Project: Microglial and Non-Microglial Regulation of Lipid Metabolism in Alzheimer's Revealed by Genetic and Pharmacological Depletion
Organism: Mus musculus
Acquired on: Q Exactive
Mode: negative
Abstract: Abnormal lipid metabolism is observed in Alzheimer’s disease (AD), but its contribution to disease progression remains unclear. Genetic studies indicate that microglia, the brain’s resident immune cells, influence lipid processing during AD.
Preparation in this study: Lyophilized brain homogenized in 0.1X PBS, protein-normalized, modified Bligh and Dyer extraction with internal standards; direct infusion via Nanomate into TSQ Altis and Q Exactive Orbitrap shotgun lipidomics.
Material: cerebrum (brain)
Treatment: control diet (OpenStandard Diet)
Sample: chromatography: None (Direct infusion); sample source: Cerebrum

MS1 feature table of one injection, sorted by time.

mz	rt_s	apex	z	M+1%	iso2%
627.450	185	1.1e4	-	-	-
857.928	185	8.9e3	-	-	-
824.958	185	8.7e3	-	-	-
586.494	185	8.4e3	-	-	-
573.289	185	6.1e3	-	-	-
751.502	185	7.7e3	-	-	-
810.436	185	7.5e3	-	-	-
907.924	185	6.7e3	-	-	-
773.992	185	6.5e3	-	-	-
805.470	185	5.5e3	-	-	-
868.560	185	5.5e3	-	-	-
702.962	185	5.5e3	-	-	-
614.462	186	7.6e3	-	-	-
618.446	186	6.8e3	-	-	-
727.504	187	8.1e3	-	-	-
585.451	187	6.4e3	-	-	-
575.465	188	9.9e3	-	-	-
858.943	188	8.6e3	-	-	-
802.513	188	8.1e3	-	-	-
820.559	188	7.8e3	-	-	-
723.454	188	7.8e3	-	-	-
558.808	188	6.2e3	-	-	-
823.579	188	1.0e4	-	-	-
924.931	188	9.1e3	-	-	-
874.954	188	7.0e3	-	-	-
815.560	188	6.4e3	-	-	-
748.523	189	2.8e4	-	-	-
976.420	189	2.2e4	-	-	-
738.503	189	1.9e4	-	-	-
751.000	189	1.7e4	-	-	-
907.635	189	1.5e4	-	-	-
724.985	189	1.5e4	-	-	-
792.951	189	1.2e4	-	-	-
678.463	189	1.2e4	-	-	-
817.532	189	1.2e4	-	-	-
950.920	189	1.2e4	-	-	-
688.389	189	1.2e4	-	-	-
667.321	189	1.1e4	-	-	-
974.931	189	1.1e4	-	-	-
674.374	189	1.0e4	-	-	-
842.587	189	1.0e4	-	-	-
653.305	189	1.0e4	-	-	-
624.299	189	9.9e3	-	-	-
551.953	189	9.7e3	-	-	-
957.921	189	9.6e3	-	-	-
892.615	189	9.4e3	-	-	-
852.952	189	9.4e3	-	-	-
656.941	189	9.2e3	-	-	-
610.732	189	9.2e3	-	-	-
550.777	189	9.1e3	-	-	-
625.292	189	9.1e3	-	-	-
585.471	189	9.0e3	-	-	-
839.503	189	8.6e3	-	-	-
606.738	189	8.5e3	-	-	-
834.563	189	8.3e3	-	-	-
729.561	189	8.2e3	-	-	-
592.672	189	7.5e3	-	-	-
943.424	189	1.1e4	-	-	-
615.336	189	5.9e3	-	-	-
860.635	190	1.1e4	-	-	-
812.540	190	2.0e4	-	-	-
586.494	190	1.1e4	-	-	-
840.932	190	1.1e4	-	-	-
773.490	190	9.6e3	-	-	-
733.933	190	9.1e3	-	-	-
810.436	190	8.7e3	-	-	-
977.930	190	8.3e3	-	-	-
726.498	190	7.7e3	2	134	-
743.540	190	6.5e3	-	-	-
822.525	192	6.2e3	-	-	-
842.425	193	9.5e3	-	-	-
774.526	193	9.0e3	-	-	-
830.588	193	8.0e3	-	-	-
933.919	194	1.0e4	-	-	-
777.561	194	8.3e3	-	-	-
907.924	194	7.3e3	-	-	-
658.662	194	6.9e3	-	-	-
970.840	194	9.9e3	-	-	-
797.546	194	8.5e3	-	-	-
839.504	194	7.1e3	-	-	-
571.309	194	6.4e3	-	-	-
568.967	194	6.1e3	-	-	-
649.277	197	1.5e4	-	-	-
886.937	197	6.4e3	-	-	-
761.949	197	5.8e3	-	-	-
674.482	197	2.1e4	-	-	-
761.993	197	2.0e4	-	-	-
720.516	197	2.0e4	-	-	-
776.557	197	1.8e4	-	-	-
891.640	197	1.8e4	-	-	-
976.780	197	1.7e4	-	-	-
661.544	197	1.7e4	-	-	-
602.251	197	1.3e4	-	-	-
952.946	197	1.2e4	-	-	-
773.489	197	1.1e4	2	88	-
834.484	197	1.1e4	-	-	-
793.880	197	1.0e4	-	-	-
772.482	197	1.0e4	-	-	-
743.540	197	1.0e4	-	-	-
585.471	197	1.0e4	-	-	-
725.490	197	9.9e3	-	-	-
986.782	197	9.9e3	-	-	-
969.943	197	9.9e3	-	-	-
940.946	197	9.6e3	-	-	-
890.949	197	9.6e3	-	-	-
770.503	197	9.1e3	-	-	-
594.288	197	8.8e3	-	-	-
974.912	197	8.8e3	-	-	-
922.918	197	8.6e3	-	-	-
596.709	197	8.6e3	-	-	-
734.939	197	8.6e3	-	-	-
892.945	197	8.1e3	-	-	-
845.563	197	8.0e3	-	-	-
812.578	197	8.0e3	-	-	-
723.454	197	8.0e3	-	-	-
859.872	197	7.9e3	-	-	-
855.498	197	7.8e3	-	-	-
958.788	197	7.6e3	-	-	-
618.764	198	1.1e4	-	-	-
674.374	198	9.0e3	-	-	-
802.513	198	8.4e3	-	-	-
624.298	198	7.7e3	-	-	-
950.921	198	7.0e3	-	-	-
959.865	198	6.9e3	-	-	-
826.557	200	8.2e3	-	-	-
769.389	201	8.8e3	-	-	-
796.985	201	8.4e3	-	-	-
788.522	201	8.4e3	-	-	-
888.478	201	8.0e3	-	-	-
774.526	201	7.2e3	-	-	-
966.848	201	7.2e3	-	-	-
724.498	201	6.4e3	-	-	-
559.471	204	8.4e3	-	-	-
822.525	204	7.9e3	-	-	-
581.512	204	7.6e3	-	-	-
668.443	204	7.4e3	-	-	-
782.495	204	6.7e3	-	-	-
744.950	204	1.7e4	-	-	-
985.815	204	1.2e4	-	-	-
970.840	204	7.5e3	-	-	-
772.526	205	5.5e4	-	-	-
643.445	205	4.9e4	-	-	-
710.372	205	4.8e4	-	-	-
778.557	205	4.7e4	-	-	-
983.809	205	4.4e4	-	-	-
934.940	205	4.3e4	-	-	-
574.313	205	4.3e4	-	-	-
991.913	205	4.2e4	-	-	-
723.261	205	4.0e4	-	-	-
974.827	205	3.8e4	-	-	-
711.365	205	3.7e4	-	-	-
879.497	205	3.6e4	-	-	-
764.521	205	3.5e4	-	-	-
840.528	205	3.4e4	1	53	-
890.928	205	3.1e4	-	-	-
660.551	205	3.1e4	-	-	-
790.550	205	3.0e4	-	-	-
805.519	205	3.0e4	-	-	-
971.939	205	2.9e4	-	-	-
660.446	205	2.8e4	2	103	-
643.552	205	2.7e4	-	-	-
778.573	205	2.7e4	-	-	-
943.799	205	2.6e4	-	-	-
956.920	205	2.5e4	1	56	-
993.924	205	2.4e4	-	-	-
918.944	205	2.4e4	-	-	-
771.391	205	2.4e4	-	-	-
812.533	205	2.4e4	-	-	-
576.447	205	2.2e4	-	-	-
627.450	205	2.1e4	-	-	-
854.494	205	2.1e4	-	-	-
613.299	205	2.1e4	-	-	-
741.939	205	2.1e4	-	-	-
826.513	205	1.9e4	-	-	-
585.325	205	1.9e4	-	-	-
590.675	205	1.9e4	-	-	-
673.392	205	1.8e4	-	-	-
577.453	205	1.8e4	-	-	-
736.438	205	1.6e4	-	-	-
618.446	205	1.6e4	-	-	-
784.484	205	1.6e4	-	-	-
630.958	205	1.5e4	-	-	-
575.268	205	1.5e4	-	-	-
578.649	205	1.4e4	-	-	-
733.289	205	1.4e4	-	-	-
610.732	205	1.3e4	-	-	-
911.558	205	1.2e4	-	-	-
653.306	205	1.2e4	-	-	-
625.292	205	1.1e4	-	-	-
796.445	205	1.1e4	-	-	-
833.927	205	1.6e4	-	-	-
774.934	205	1.5e4	-	-	-
550.777	205	9.5e3	-	-	-
804.515	206	5.6e4	-	-	-
868.948	206	5.4e4	-	-	-
865.499	206	5.4e4	1	49	-
788.972	206	5.3e4	-	-	-
808.547	206	5.3e4	1	41	-
863.562	206	5.2e4	1	44	-
806.495	206	5.2e4	1	64	-
